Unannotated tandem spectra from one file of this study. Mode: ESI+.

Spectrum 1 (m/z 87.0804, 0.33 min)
vs (over 60%)	70.0650	71.0126
s (25 to 60%)	52.7803	53.3401	57.0367	70.4949	83.3018

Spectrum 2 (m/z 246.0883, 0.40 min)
vs (over 60%)	112.0504

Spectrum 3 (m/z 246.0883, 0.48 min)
vs (over 60%)	112.0504

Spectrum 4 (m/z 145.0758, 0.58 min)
vs (over 60%)	145.0758
w (up to 5%)	145.0544	145.0975	145.1034

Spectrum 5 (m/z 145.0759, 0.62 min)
vs (over 60%)	145.0758
w (up to 5%)	128.0495

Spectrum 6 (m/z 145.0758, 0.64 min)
vs (over 60%)	145.0759
w (up to 5%)	145.0974	145.1036

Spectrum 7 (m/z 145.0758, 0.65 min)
vs (over 60%)	145.0759
w (up to 5%)	128.0495

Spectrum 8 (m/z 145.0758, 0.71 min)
vs (over 60%)	145.0758
w (up to 5%)	145.0404	145.0975	145.1031

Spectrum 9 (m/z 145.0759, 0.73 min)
vs (over 60%)	145.0758
w (up to 5%)	145.0481	145.0972

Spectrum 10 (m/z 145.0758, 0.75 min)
vs (over 60%)	145.0758
w (up to 5%)	128.0494

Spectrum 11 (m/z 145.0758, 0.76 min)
vs (over 60%)	145.0758
w (up to 5%)	121.9657

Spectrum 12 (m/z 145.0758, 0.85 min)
vs (over 60%)	145.0759
w (up to 5%)	121.9656

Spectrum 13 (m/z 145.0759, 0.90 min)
vs (over 60%)	145.0758
w (up to 5%)	121.9659

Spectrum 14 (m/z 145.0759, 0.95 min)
vs (over 60%)	145.0758
w (up to 5%)	121.9658

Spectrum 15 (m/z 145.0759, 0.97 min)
vs (over 60%)	145.0759
w (up to 5%)	121.9659

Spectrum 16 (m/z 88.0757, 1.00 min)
vs (over 60%)	88.0756
w (up to 5%)	70.0648

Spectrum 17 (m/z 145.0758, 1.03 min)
vs (over 60%)	145.0758
w (up to 5%)	121.9660

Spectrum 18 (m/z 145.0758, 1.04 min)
vs (over 60%)	145.0759
w (up to 5%)	121.9659

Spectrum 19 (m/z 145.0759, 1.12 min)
vs (over 60%)	145.0759
w (up to 5%)	121.9662

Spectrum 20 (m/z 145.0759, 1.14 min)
vs (over 60%)	145.0759
w (up to 5%)	121.9660

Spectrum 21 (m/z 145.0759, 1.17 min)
vs (over 60%)	145.0759
w (up to 5%)	121.9659

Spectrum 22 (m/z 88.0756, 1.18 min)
vs (over 60%)	88.0756
w (up to 5%)	71.0128

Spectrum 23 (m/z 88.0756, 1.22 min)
vs (over 60%)	88.0756
w (up to 5%)	71.0125

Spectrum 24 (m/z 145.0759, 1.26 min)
vs (over 60%)	145.0759
w (up to 5%)	121.9660

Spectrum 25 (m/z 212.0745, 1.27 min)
vs (over 60%)	184.0868
m (5 to 25%)	53.0183	53.0216	141.0003	194.0712

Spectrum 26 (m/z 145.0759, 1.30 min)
vs (over 60%)	145.0759
w (up to 5%)	121.9661

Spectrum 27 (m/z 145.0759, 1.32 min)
vs (over 60%)	145.0759
w (up to 5%)	121.9660

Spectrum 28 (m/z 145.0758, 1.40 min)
vs (over 60%)	145.0759
w (up to 5%)	121.9660

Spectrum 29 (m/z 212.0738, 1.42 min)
vs (over 60%)	157.0759	184.0867	194.0712
s (25 to 60%)	70.0652	95.0491	105.0447	130.0649	185.0707
m (5 to 25%)	53.0389	71.0729	77.0384	140.0498	141.0004	156.0678	158.0600	167.0605

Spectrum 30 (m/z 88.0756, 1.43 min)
vs (over 60%)	88.0756
w (up to 5%)	60.0446
